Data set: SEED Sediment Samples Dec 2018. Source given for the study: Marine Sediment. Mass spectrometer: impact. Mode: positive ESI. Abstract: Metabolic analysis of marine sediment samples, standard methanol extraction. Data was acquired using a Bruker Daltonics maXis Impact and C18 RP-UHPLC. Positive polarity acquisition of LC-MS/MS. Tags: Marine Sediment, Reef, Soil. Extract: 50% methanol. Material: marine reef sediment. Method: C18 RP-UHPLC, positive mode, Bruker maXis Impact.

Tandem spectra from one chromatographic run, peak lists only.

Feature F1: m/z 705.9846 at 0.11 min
429.436 55
582.022 66
602.035 72
644.011 999
645.017 131
685.981 77
705.978 375

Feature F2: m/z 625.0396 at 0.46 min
393.971 22
455.988 20
475.994 24
477.990 43
540.006 114
558.016 39
622.029 999
623.032 171

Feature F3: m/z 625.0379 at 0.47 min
393.971 30
455.988 27
475.994 30
477.989 50
540.007 125
558.017 36
622.029 999
623.032 175

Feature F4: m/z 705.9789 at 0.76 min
582.012 53
602.025 214
644.011 999
645.013 184
705.982 283

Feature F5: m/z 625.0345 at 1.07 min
393.971 22
455.990 21
475.995 22
477.990 45
540.006 115
558.017 34
622.029 999
623.032 174

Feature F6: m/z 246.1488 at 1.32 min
96.081 103
114.090 90
133.064 186
136.073 698
142.070 349
151.075 999
152.038 262
153.042 31
160.080 454
170.049 375
171.052 26
188.060 341
189.062 27
199.113 71
206.070 74

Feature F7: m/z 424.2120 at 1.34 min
84.960 44
152.039 28
170.048 69
188.060 50
198.043 924
199.047 76
216.054 999
217.057 80
234.065 340
235.069 26
265.122 56
283.133 51
301.145 40
311.128 329
312.130 48
329.139 101

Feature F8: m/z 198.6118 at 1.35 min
84.959 461
96.080 64
124.007 70
133.063 123
142.068 144
150.021 73
151.075 299
152.039 618
160.080 117
168.012 60
170.048 999
171.049 82
186.022 62
188.059 418
189.062 44

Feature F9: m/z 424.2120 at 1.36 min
84.959 56
152.038 38
170.049 70
188.060 52
198.043 912
199.048 85
216.054 999
217.057 97
234.065 348
235.068 31
265.122 64
283.133 69
301.143 50
311.128 294
312.130 43
329.139 82

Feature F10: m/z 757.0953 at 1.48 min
136.072 189
644.013 999
645.007 147

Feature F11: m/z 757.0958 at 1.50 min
136.073 146
137.077 48
140.066 30
644.011 999
645.012 178

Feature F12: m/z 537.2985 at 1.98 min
249.158 166
265.121 157
283.132 173
301.142 117
311.127 999
312.130 146
315.117 49
329.137 545
491.289 129

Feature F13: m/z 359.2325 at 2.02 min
209.166 30
211.108 47
237.144 50
246.150 323
249.157 999
250.159 63
265.122 147
266.126 24
283.130 114
284.138 24
301.144 51
302.150 30
311.128 63
329.142 39

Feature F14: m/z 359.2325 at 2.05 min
204.890 26
209.162 29
237.143 58
246.148 323
247.151 37
249.157 999
250.158 139
265.122 106
283.134 102
301.145 70
311.129 72

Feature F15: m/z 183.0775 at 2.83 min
82.980 55
91.023 60
95.023 42
98.974 97
100.029 62
100.990 960
104.030 118
113.035 160
117.038 139
119.001 292
124.110 63
124.991 195
126.042 240
127.006 43
137.010 122
139.051 239
140.960 45
143.001 192
145.017 999
161.010 116
161.063 261
163.027 569
164.030 50
181.038 165

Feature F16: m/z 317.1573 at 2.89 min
317.157 999

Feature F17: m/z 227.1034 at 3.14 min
98.974 42
100.990 479
104.030 34
113.035 49
117.037 118
119.001 202
124.991 107
126.043 173
133.017 31
135.049 31
137.013 40
139.051 384
143.001 102
145.016 999
146.022 25
148.056 114
149.009 32
152.060 90
157.016 38
161.007 30
161.064 449
162.065 26
163.027 784
164.032 44
167.021 27
174.071 65
177.042 46
181.038 201
183.078 201
187.026 32
189.043 597
190.044 36
205.089 194
207.053 489
225.063 49
227.107 49

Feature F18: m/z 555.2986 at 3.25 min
89.060 18
133.085 43
196.084 16
227.101 28
249.117 312
277.102 16
484.275 18
553.256 15
555.299 999

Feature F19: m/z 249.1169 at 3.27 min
100.991 309
117.038 54
119.001 87
126.044 106
139.052 201
145.017 691
148.057 78
152.060 167
160.989 89
161.064 423
163.027 449
174.072 114
178.998 81
181.037 213
183.077 245
189.042 652
190.048 66
191.050 64
197.009 77
205.089 289
207.051 396
225.064 89
227.105 264
231.048 55
233.069 999
234.069 69
249.118 445

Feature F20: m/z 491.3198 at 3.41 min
239.149 663
246.150 999
378.209 608
476.317 679

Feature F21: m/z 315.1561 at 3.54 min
100.991 218
126.044 113
145.017 316
161.063 291
163.026 338
181.038 183
183.076 178
189.042 427
196.083 497
205.091 226
207.055 265
218.100 113
227.105 167
233.069 999
234.076 171
246.146 119
251.082 523
271.134 147
277.096 485
293.143 371
315.154 550

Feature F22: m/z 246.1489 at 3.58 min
83.084 51
114.088 32
136.046 31
146.077 33
148.006 130
151.074 52
157.073 37
164.086 41
165.032 54
166.019 121
169.086 36
174.101 108
183.045 64
183.105 87
184.029 67
187.102 31
192.117 98
193.098 41
196.104 44
201.126 84
202.038 33
202.107 38
210.131 197
215.133 81
219.134 86
224.140 144
228.137 652
237.144 999
238.145 41
246.149 502

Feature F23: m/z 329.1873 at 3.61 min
89.059 999
114.092 139
131.073 154
133.085 592
177.113 307

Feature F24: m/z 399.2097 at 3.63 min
115.959 182
167.061 149
396.700 294
399.208 999

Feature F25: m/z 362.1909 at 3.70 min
362.193 794
362.244 999

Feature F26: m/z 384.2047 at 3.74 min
89.061 56
126.042 23
133.085 23
177.112 22
233.072 41
251.079 34
261.126 20
277.100 24
287.143 26
303.114 23
321.122 25
381.190 20
381.695 63
382.208 26
384.204 999

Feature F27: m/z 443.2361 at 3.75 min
233.069 32
349.184 68
361.188 37
393.208 67
401.216 30
418.219 62
437.234 34
440.227 133
440.724 81
443.237 999

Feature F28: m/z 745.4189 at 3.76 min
133.085 16
745.418 999

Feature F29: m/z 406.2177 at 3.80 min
89.061 55
133.085 52
145.017 17
161.069 18
177.113 33
189.043 29
196.090 15
207.055 21
221.140 27
228.159 14
233.069 18
240.110 36
251.079 30
277.098 21
403.214 30
403.708 56
406.217 999

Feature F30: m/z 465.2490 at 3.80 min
89.060 28
101.060 22
317.156 32
349.180 45
393.207 46
405.213 32
462.241 117
462.746 69
463.239 35
463.326 999
465.247 650

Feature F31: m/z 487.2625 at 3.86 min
89.060 33
187.095 95
265.084 33
359.227 44
361.186 36
437.238 63
481.260 70
484.247 48
487.261 999

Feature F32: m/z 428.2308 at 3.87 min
133.088 51
189.045 44
359.225 41
428.230 999

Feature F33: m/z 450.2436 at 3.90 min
89.059 81
133.085 67
134.095 23
177.110 31
233.071 38
277.095 35
425.728 21
447.233 72
447.735 49
450.243 999

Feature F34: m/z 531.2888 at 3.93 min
89.059 14
114.090 9
133.087 19
187.098 31
217.103 9
231.123 14
320.176 11
349.184 20
361.183 12
393.209 23
437.237 29
481.265 20
493.267 22
506.264 9
525.283 15
528.279 70
528.780 56
529.283 41
529.780 9
531.288 999

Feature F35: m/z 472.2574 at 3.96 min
89.059 83
133.084 42
144.076 26
171.103 28
469.248 78
472.255 999

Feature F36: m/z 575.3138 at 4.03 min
572.029 53
572.294 80
573.310 45
575.316 999

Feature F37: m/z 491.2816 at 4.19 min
185.115 69
265.082 125
491.284 999

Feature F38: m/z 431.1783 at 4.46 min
124.937 149
185.115 47
287.063 132
288.066 14
425.160 6
431.178 999

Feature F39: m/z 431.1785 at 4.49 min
124.937 158
142.948 6
185.114 44
287.063 134
288.067 14
431.178 999

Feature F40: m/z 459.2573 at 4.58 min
459.188 48
459.257 999
